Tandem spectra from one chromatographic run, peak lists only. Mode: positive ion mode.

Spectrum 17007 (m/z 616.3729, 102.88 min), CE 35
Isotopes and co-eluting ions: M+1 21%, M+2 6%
221.0185 17
309.0645 100
341.2303 6
351.1457 7
379.2796 5
403.4337 13
431.3117 10
457.6636 12
464.3054 12
499.4319 4
501.2552 9
505.3210 6
525.4417 4
529.6203 22
543.2945 4
561.5320 4
571.7223 7
573.3246 24
581.3093 27
585.6008 21
589.3751 16
599.4676 43

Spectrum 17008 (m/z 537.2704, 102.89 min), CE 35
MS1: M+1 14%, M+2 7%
165.9450 17
169.9738 17
199.1046 10
210.9165 17
212.0970 20
227.1698 40
231.0695 41
235.2208 30
252.2125 19
275.1431 83
276.0721 82
293.0871 37
357.2209 19
461.7736 17
479.1102 23
480.2104 100
506.3449 31
507.4785 15
520.5430 17

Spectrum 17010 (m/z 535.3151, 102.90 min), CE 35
162.9946 18
164.0376 19
165.0409 20
206.9610 81
208.0756 85
209.0606 100
210.0516 40
251.0755 22
252.0567 25
253.0827 38
254.0585 17
263.0755 12
264.1550 12
265.1582 22
266.1340 11
294.8817 11
295.9638 20
296.9477 25
425.0145 15
426.1075 23
426.9716 41
427.9891 21

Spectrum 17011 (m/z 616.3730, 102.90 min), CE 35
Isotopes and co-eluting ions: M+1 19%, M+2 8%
265.1795 27
309.2137 84
358.8902 9
393.2533 12
405.0558 8
463.3621 15
475.3343 13
487.1710 18
513.4952 9
525.5889 17
539.1431 9
559.5231 40
571.2531 14
575.8024 17
579.5531 10
599.5840 100
600.9355 31

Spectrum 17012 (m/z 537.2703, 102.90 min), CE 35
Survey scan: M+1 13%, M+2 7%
163.0302 8
191.9233 8
208.8864 10
212.8195 17
230.2841 13
239.2872 6
255.3153 10
267.2942 11
275.2934 100
276.2576 58
277.0826 6
356.7877 17
367.0677 6
380.2094 21
463.3515 6
480.7005 27
506.3180 71
520.4842 11

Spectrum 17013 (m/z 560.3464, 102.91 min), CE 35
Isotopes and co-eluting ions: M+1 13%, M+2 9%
162.9462 24
163.9954 5
191.0902 5
206.9480 100
208.0002 16
219.0720 4
234.9275 5
251.1304 29
252.1387 5
263.1365 25
264.1161 4
294.3370 5
294.9756 10
335.3141 3
350.6542 3
424.7695 12

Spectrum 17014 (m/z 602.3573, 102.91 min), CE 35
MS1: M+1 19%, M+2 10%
178.0168 13
204.0149 9
215.2631 15
291.7280 26
331.2161 14
386.1503 33
407.2530 9
413.1185 9
431.8472 23
449.5390 51
477.1304 19
481.1441 25
501.3700 15
527.3050 28
529.2430 17
543.3563 22
545.4474 100
584.8017 34
585.7945 19

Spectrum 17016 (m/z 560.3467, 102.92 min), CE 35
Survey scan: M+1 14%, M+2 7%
163.0475 19
164.0820 3
177.0881 4
190.9020 5
206.9969 100
208.0564 13
218.9197 4
251.0802 36
252.1614 3
262.9848 23
264.1228 4
295.1921 3
334.8892 3
350.8819 6
424.5113 10
425.2691 6

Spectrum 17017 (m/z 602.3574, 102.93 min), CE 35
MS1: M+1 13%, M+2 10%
226.7963 15
249.0949 24
251.0160 22
285.1863 9
291.2953 53
293.0578 19
296.3478 20
305.0103 25
338.3738 17
371.4009 26
392.4417 33
415.1807 10
417.2139 41
423.0340 21
427.2386 36
542.8839 9
543.7675 12
557.6165 18
559.2322 23
575.2388 25
585.2688 100

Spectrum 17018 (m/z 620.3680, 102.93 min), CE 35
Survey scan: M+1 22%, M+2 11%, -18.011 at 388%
177.0439 4
191.0230 22
206.9383 33
219.0707 24
221.0317 100
234.9907 24
237.0138 6
251.0574 64
263.0992 35
265.0032 12
278.9555 18
295.0991 6
307.0324 10
308.9906 8
322.9288 15
341.1593 7
350.9100 7
394.8155 4
601.4079 3

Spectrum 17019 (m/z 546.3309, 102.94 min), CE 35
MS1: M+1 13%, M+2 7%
159.0938 6
163.1307 49
164.1465 19
165.0437 6
175.0792 8
192.1172 5
207.0261 100
208.0768 83
209.0974 57
221.0845 9
234.9722 10
251.0215 38
252.1843 32
253.0791 17
260.9105 7
263.2061 14
264.1341 23
265.1347 19
296.2786 72
337.1161 7
383.6559 8
530.5729 6

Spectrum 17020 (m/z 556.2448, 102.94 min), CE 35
159.8042 19
215.2599 21
217.0948 26
274.1804 19
282.2070 24
293.2426 26
333.3497 23
353.9589 62
393.4279 16
427.4724 16
471.5328 15
495.5304 100
536.9463 28
538.9228 20

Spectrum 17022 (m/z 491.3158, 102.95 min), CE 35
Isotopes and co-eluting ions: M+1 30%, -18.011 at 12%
177.0719 42
239.1294 17
240.2605 100
249.1964 35
255.2483 11
277.3065 23
296.3707 93
310.2849 11
370.3093 44
421.4027 21
430.1570 34
461.5089 14
472.4266 41
473.3937 32

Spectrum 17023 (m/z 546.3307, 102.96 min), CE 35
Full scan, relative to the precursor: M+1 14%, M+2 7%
163.0674 22
163.9919 26
165.1046 9
177.0026 7
191.1776 8
192.0760 5
206.9998 100
207.9650 81
209.0498 50
219.0196 9
220.9352 5
250.9967 33
252.0909 27
253.0126 14
263.0055 26
263.9474 19
265.1699 13
294.8270 11
296.1868 32
307.1248 5
425.7884 15
426.9499 5

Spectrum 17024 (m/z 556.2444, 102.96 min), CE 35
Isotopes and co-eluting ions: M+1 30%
199.1709 29
242.9781 44
285.1021 21
302.1810 39
312.3538 28
320.9966 28
385.2372 26
393.3690 42
403.3373 44
406.9186 51
427.3536 41
435.2258 30
457.3424 55
463.2677 21
466.3183 22
495.6651 33
496.5593 24
527.4941 73
528.5888 100
537.8417 55

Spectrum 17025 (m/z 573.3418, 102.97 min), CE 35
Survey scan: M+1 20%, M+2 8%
178.9172 77
218.9205 36
310.9131 38
327.3867 18
330.8721 21
341.2229 49
370.0670 19
383.3300 66
463.9783 23
477.2180 35
489.5351 41
515.7120 36
526.8782 27
529.4723 85
554.6084 18
555.6424 100

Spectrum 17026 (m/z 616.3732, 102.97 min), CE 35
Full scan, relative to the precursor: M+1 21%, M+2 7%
218.0210 10
241.1822 13
263.3185 13
286.1758 24
325.1451 14
330.0345 31
335.2813 11
364.3547 15
392.3531 10
429.3444 19
447.3433 14
471.4869 17
502.3651 23
544.7337 10
546.3447 24
558.3165 26
560.2025 19
575.7924 12
582.8653 12
590.0851 12
599.6019 28
600.6412 100

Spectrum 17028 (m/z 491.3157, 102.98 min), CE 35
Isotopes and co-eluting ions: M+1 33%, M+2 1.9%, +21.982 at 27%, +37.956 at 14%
172.9296 15
193.1106 46
217.0389 22
235.1935 74
252.2526 16
255.0660 27
268.3146 79
279.1427 10
294.6895 42
375.3608 16
409.3352 11
415.3753 10
429.4085 55
433.4389 35
462.1659 18
473.3001 100
476.4078 16
477.3953 19

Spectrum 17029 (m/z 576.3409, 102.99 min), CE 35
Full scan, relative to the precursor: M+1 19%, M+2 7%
178.1153 14
251.0700 14
261.0758 15
291.0890 17
307.1447 8
318.9017 10
320.3700 16
366.2642 8
381.2024 11
394.1751 21
415.2858 9
428.4967 12
447.4393 12
484.2396 25
516.4186 11
544.2228 32
557.5217 100
558.4482 97
559.1777 10

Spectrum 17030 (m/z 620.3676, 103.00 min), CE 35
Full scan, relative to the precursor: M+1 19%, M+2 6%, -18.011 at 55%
190.9958 16
192.0515 14
207.0784 23
208.0708 21
218.9637 18
220.0004 14
221.0873 100
222.0682 86
234.9727 17
236.0117 12
251.0965 48
252.0946 34
263.0544 20
264.0530 20
264.9371 7
307.1162 8
310.1539 10
323.1316 12
324.1673 9
341.1705 10
561.4918 10
603.3752 10

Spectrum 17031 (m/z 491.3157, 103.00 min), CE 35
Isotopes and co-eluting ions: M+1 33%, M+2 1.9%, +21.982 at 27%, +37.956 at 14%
215.0973 43
222.2285 46
242.2940 72
268.3141 39
270.0910 38
292.0578 100
303.2247 74
331.0715 39
341.2874 48
359.3088 48
360.9294 31
406.9644 15
430.2655 23
431.7988 92
434.2431 100
437.2322 24
456.4103 46
474.3821 84

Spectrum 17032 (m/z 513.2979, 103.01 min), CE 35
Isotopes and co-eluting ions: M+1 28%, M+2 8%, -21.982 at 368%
379.2728 100

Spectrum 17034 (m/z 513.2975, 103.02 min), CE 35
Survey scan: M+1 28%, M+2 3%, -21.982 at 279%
379.2974 100

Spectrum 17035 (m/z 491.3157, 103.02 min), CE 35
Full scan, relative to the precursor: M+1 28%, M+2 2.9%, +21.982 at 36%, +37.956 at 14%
149.0611 4
165.9420 9
180.0222 10
230.8180 6
240.7946 8
242.2994 48
266.2072 5
268.3065 23
270.1532 36
283.9502 6
296.2056 100
298.7636 4
318.2666 5
376.3644 13
377.4075 7
404.3433 15
426.1184 7
430.2363 18
434.4768 6
456.4073 7
461.9828 10
474.5448 21

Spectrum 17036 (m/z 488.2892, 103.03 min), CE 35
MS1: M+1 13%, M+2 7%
146.8188 6
207.0385 13
218.9324 4
251.0233 100
338.9122 19
380.7687 77

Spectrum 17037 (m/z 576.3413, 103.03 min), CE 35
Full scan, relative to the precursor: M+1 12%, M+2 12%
162.9886 13
175.1945 4
177.0318 9
190.9370 24
202.9493 5
206.9997 76
219.1021 26
221.1527 10
235.0996 4
250.9994 100
263.1387 42
278.8692 12
294.8130 22
350.9412 14
443.2403 5
457.4381 3
469.0300 13
487.1843 8
516.4860 3
517.3922 16
557.4731 8
558.3826 19

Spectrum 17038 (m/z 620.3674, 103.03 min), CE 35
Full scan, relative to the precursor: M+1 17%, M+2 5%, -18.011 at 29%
191.1053 21
192.0432 8
207.0797 34
218.8797 8
219.9549 16
221.0455 74
222.0920 100
234.9171 17
251.1110 42
252.0491 29
263.1087 22
264.2399 27
278.8375 30
279.9359 8
339.1939 9
514.0626 12
517.2862 8
533.5538 15
559.7308 11
561.2728 12
563.3765 15
603.4951 18

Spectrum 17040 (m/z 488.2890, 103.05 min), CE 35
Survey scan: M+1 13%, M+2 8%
147.0686 7
163.0490 5
190.9628 4
207.0517 16
251.0381 100
294.9754 4
338.3341 4
339.0137 11
380.0625 5
380.8680 51

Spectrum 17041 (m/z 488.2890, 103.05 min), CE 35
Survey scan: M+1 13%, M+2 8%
146.9646 7
163.0137 8
164.0845 4
207.0796 15
208.0334 13
251.0555 82
251.9771 100
283.1576 3
296.0270 4
338.7374 8
339.9025 14
380.9792 48
381.8692 79

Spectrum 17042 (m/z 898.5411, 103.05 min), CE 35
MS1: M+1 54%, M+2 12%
264.9885 49
277.0848 75
278.7847 29
292.8403 20
308.9705 41
310.1658 31
320.9207 40
323.1309 54
336.9855 58
354.1450 47
381.1586 40
398.1758 24
408.6779 27
451.0210 78
494.3599 51
495.0230 65
538.8462 100
558.1118 26
583.0064 28
602.1929 36
646.0806 50
690.1398 19

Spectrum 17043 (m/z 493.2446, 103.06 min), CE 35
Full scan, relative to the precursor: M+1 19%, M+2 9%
215.2419 28
252.1141 27
252.9327 54
254.0446 52
254.9740 74
293.1016 25
307.1461 47
350.4213 20
359.3583 21
367.3078 24
383.1077 47
383.8363 20
392.3178 41
393.3639 27
403.3353 19
405.4670 23
419.4287 51
432.7817 35
433.4490 43
435.1729 58
474.4038 100
475.4239 70

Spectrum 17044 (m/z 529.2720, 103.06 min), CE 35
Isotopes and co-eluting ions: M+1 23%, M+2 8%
395.1064 100

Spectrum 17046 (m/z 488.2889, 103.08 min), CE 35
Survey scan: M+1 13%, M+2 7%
146.9848 11
148.1170 4
163.1113 8
164.0719 6
190.9070 6
207.0257 14
207.9937 16
251.0691 95
252.1286 100
295.9963 5
338.8337 13
339.8736 15
380.2705 6
381.0508 38
381.9300 77

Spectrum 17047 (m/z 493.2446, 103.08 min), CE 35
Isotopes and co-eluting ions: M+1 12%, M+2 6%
151.1359 12
209.9620 13
231.1441 13
241.1098 12
250.8613 41
253.1569 75
254.0683 65
255.0722 55
296.3287 29
349.3762 24
381.6581 16
383.0869 52
385.8789 20
392.3854 15
400.3911 15
410.3503 12
417.3374 14
419.2837 28
433.4308 24
436.1393 12
474.2447 100
475.5364 38

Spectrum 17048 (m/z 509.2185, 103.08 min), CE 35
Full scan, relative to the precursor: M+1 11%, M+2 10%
255.1135 21
278.8868 20
281.9173 15
284.0502 20
286.8265 29
312.7453 15
337.3629 42
339.2416 33
365.2531 33
380.7043 16
392.7674 16
403.3691 21
418.8082 37
421.2075 55
431.5101 17
436.3820 21
448.5370 16
449.2943 100
451.2575 41
463.2199 33
490.5392 64
491.3878 36

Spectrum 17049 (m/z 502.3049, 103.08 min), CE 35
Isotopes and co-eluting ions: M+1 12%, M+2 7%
147.0956 7
163.0607 18
190.9676 4
207.0304 18
219.0905 4
250.9843 100
295.1065 4
338.8950 5
380.3030 4
381.0230 11

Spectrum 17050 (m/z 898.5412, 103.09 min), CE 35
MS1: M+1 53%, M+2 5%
264.9407 23
277.0101 63
278.9277 46
309.0643 31
310.1729 20
320.9451 39
323.0566 33
337.1768 24
354.2123 21
380.9168 81
398.2556 36
406.8177 22
409.0524 22
425.0259 22
450.8916 100
494.7303 75
538.3680 22
539.0161 50
558.0640 21
582.9385 33
602.0531 58
646.2603 31

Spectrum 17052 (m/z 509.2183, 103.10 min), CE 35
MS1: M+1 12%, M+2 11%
169.1089 31
264.9977 20
311.3483 21
335.2865 26
337.1417 79
339.9900 32
349.4025 21
361.4173 40
377.1498 25
379.2111 50
421.4364 27
435.0562 67
447.5103 19
448.9577 75
450.3718 21
451.4522 28
473.1108 59
475.0626 21
477.1133 19
479.5227 39
490.3784 25
491.3428 100

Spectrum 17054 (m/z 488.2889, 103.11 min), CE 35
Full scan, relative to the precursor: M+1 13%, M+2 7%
147.0269 13
162.9853 5
165.0960 6
190.8894 7
207.0458 8
208.0155 6
209.1137 14
251.0810 57
251.9865 37
253.0496 100
338.9442 8
340.0065 9
340.8605 12
380.4506 9
381.0716 18
382.0831 33
383.0472 53

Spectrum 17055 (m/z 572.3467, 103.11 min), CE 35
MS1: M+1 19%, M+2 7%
286.2225 33
306.3107 32
308.2919 44
320.3309 69
321.0287 29
342.3682 46
371.4472 37
383.7669 69
422.1628 33
440.2284 56
456.4245 44
470.4645 46
492.4984 60
495.3420 38
509.4427 79
511.0583 42
512.0916 40
512.9893 53
514.0797 33
553.6434 83
554.5844 100
555.3862 44

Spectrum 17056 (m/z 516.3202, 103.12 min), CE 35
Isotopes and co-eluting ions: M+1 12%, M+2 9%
162.9547 15
190.8860 4
207.0402 21
218.9816 4
251.0086 100
339.0142 7
379.3965 3
381.3684 26

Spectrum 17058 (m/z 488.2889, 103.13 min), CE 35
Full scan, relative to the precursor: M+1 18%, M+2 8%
146.9799 14
163.0489 7
165.0437 6
190.8661 8
206.9658 14
208.2370 8
209.0331 12
250.9990 65
252.1561 58
253.0507 100
296.9545 4
338.7971 8
340.0108 12
340.8880 19
380.3806 5
380.9928 23
382.0264 31
382.8761 79

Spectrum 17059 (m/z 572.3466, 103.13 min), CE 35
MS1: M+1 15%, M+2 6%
294.0673 15
307.1904 21
327.0284 16
355.1293 14
376.3333 14
387.3551 30
395.2825 35
402.2986 14
417.1171 17
422.9707 24
424.7065 15
440.5092 16
456.2070 15
470.1051 35
471.1688 15
481.3993 22
513.7136 22
527.2849 26
536.2797 25
553.9745 100
554.8931 29
555.5928 18

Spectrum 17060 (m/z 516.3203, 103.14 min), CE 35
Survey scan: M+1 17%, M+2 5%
162.9907 19
207.0747 26
251.1142 100
268.3248 15
294.9977 5
301.2617 4
319.0907 6
330.3083 9
357.2086 4
380.9590 26
384.0566 8
454.3756 3
458.2310 14
470.5234 5
498.4246 16
514.4761 4

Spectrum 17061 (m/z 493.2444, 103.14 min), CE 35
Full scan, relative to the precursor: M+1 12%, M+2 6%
199.2127 29
211.2616 36
231.0764 82
252.1393 31
253.1113 78
255.2187 49
304.1751 29
321.1806 33
342.1003 49
349.0956 49
385.9232 64
436.5226 49
458.7936 76
463.2817 100
475.5122 33

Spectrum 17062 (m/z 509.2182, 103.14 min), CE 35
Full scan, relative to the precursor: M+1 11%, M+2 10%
244.7688 37
267.8653 63
269.2200 27
322.1534 32
349.3145 100
372.3777 56
378.3047 55
418.8619 49
447.3548 50
464.8478 60
491.6635 39

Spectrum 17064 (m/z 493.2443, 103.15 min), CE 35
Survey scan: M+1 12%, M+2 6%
166.0536 24
191.2168 32
213.2007 85
231.2274 100
253.9849 49
257.1488 23
263.2975 21
284.3171 25
378.2769 35
385.0510 21
412.1542 23
435.4767 55
436.4755 20

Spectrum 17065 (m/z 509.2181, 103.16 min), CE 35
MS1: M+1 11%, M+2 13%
228.1541 18
236.2134 12
267.1726 18
281.9902 11
283.2765 47
302.0453 28
348.9287 21
390.4814 17
391.7926 22
398.2136 19
404.6530 9
405.4085 10
422.2950 9
435.3885 18
448.4802 14
449.3840 26
451.4244 19
463.5414 23
465.4154 21
466.9397 42
491.3208 100
492.4958 51

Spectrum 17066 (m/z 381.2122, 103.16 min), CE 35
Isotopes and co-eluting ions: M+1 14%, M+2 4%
184.9193 9
187.2108 7
236.0815 10
240.0429 7
240.9990 6
248.9739 6
251.2016 4
323.3068 8
327.3048 6
353.1793 7
354.0280 6
363.3291 100

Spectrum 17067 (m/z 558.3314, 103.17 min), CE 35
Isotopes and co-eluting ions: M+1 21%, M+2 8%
161.0418 33
191.1667 19
203.2012 17
243.9497 19
251.0942 100
281.0342 22
322.9869 24
338.7729 34
369.3834 17
380.7381 44
406.3822 18
425.8069 28
452.7872 17
481.0983 16
484.4118 22
497.3643 24
499.3592 22
501.1816 17
511.5634 21
513.5046 19
539.5591 75
540.6067 71

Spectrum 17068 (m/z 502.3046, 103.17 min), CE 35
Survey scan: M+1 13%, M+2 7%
147.0449 7
147.9890 4
163.0051 17
163.9674 15
190.9710 6
202.9944 3
206.9423 21
208.0542 16
250.9922 85
252.0940 100
340.0667 6
380.7417 8
381.9213 17

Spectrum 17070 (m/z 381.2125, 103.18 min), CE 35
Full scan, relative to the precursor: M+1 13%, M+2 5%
113.0464 16
122.9024 22
156.8986 17
185.1594 14
190.8718 16
211.0070 26
225.0804 25
249.0852 34
251.1102 46
307.2646 26
313.2808 28
321.2009 48
323.2994 100
335.3365 30
355.2271 19
363.3515 11
366.1000 41
367.2848 100

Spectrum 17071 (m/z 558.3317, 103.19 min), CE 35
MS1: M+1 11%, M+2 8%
191.0123 12
202.0639 12
207.1147 24
251.1049 100
253.2031 15
305.1910 12
322.2651 13
366.0057 14
379.1293 19
383.8554 23
411.0325 16
436.7330 19
494.0555 14
498.2936 21
499.2683 14
501.6843 20
512.3845 34
513.4442 35
522.4891 17
528.9478 13
539.4234 31
540.4517 70

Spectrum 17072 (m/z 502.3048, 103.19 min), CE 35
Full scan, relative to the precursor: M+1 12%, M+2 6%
147.0295 9
162.9578 19
164.0159 15
190.7856 5
207.0445 18
208.1014 14
220.0755 4
222.1396 4
251.0212 85
252.1209 100
294.8520 4
296.2109 5
338.7923 8
339.9461 7
381.0623 12
381.9186 16

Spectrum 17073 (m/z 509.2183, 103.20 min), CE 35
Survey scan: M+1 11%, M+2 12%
165.0265 17
174.8672 13
267.1102 33
323.3519 22
351.1967 52
355.2327 19
361.3466 30
365.4345 22
380.3723 59
407.2874 19
409.0588 22
417.2460 23
421.3740 13
423.3583 32
436.4428 14
451.2333 38
452.2622 15
475.0226 21
492.4033 30
493.1321 100
493.7892 56
495.2451 60

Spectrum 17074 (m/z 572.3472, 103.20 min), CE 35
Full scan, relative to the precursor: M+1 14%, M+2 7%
181.0988 11
195.8282 12
265.1255 44
307.3080 19
337.4016 19
358.7936 25
361.4026 26
425.3013 13
440.7054 22
445.2819 20
483.3070 15
485.4969 52
487.1036 13
499.6793 20
511.4025 22
513.4404 21
514.3302 13
515.3566 48
528.6406 21
537.4564 13
554.5213 19
555.5115 100

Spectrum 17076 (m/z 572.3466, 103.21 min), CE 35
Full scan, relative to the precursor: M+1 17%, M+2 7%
203.1964 20
254.9888 17
265.0453 33
325.0698 15
339.2513 16
356.9861 28
359.3712 20
367.3024 19
369.3378 32
427.0959 25
429.1009 45
441.3322 33
443.1910 45
469.1829 21
479.5431 17
485.5247 33
499.2559 37
513.4544 30
515.3224 100
528.6506 36
554.7242 69
555.4821 79

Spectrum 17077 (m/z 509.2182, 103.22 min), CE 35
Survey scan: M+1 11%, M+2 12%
227.1952 16
264.0255 31
307.9849 38
310.1602 39
335.0408 18
339.3522 12
363.0484 21
366.9852 23
380.9542 15
397.0770 37
398.2610 15
407.3425 36
411.1138 20
423.0554 25
437.2903 14
451.1346 15
452.5130 17
467.3665 11
475.0295 21
479.0831 12
492.9052 100
493.8585 22

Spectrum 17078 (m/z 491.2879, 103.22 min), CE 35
147.1159 17
148.0098 8
164.0401 6
164.9652 5
207.1327 9
208.0344 10
209.1263 14
210.0099 12
251.0148 44
252.0419 72
253.0117 100
254.0801 77
297.0242 6
338.9417 6
339.8473 14
340.9234 21
341.9056 14
381.2087 24
381.9897 41
382.9575 61
383.9189 75
473.2350 6

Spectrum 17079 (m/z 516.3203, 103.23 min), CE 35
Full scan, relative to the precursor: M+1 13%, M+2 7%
163.0228 36
163.8557 14
190.9779 10
206.7810 19
208.1711 18
251.0197 100
252.0642 99
264.0145 18
267.2174 9
269.3215 12
285.0726 12
322.8648 11
340.1951 14
381.1647 36
381.9210 59
385.2847 10
433.1198 12
442.9504 22
471.4184 15
473.5290 19
481.5342 22
499.4760 12

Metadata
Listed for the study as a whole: Petroselinum crispum, blank sample
MS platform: LTQ-FT (Thermo Fisher Scientific)
Sample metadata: treatment: greenhouse grown, 15N labeled; organism: Petroselinum crispum; cultivar: Paramount; tissue: shoot
Study: LC-MS analysis of parsley
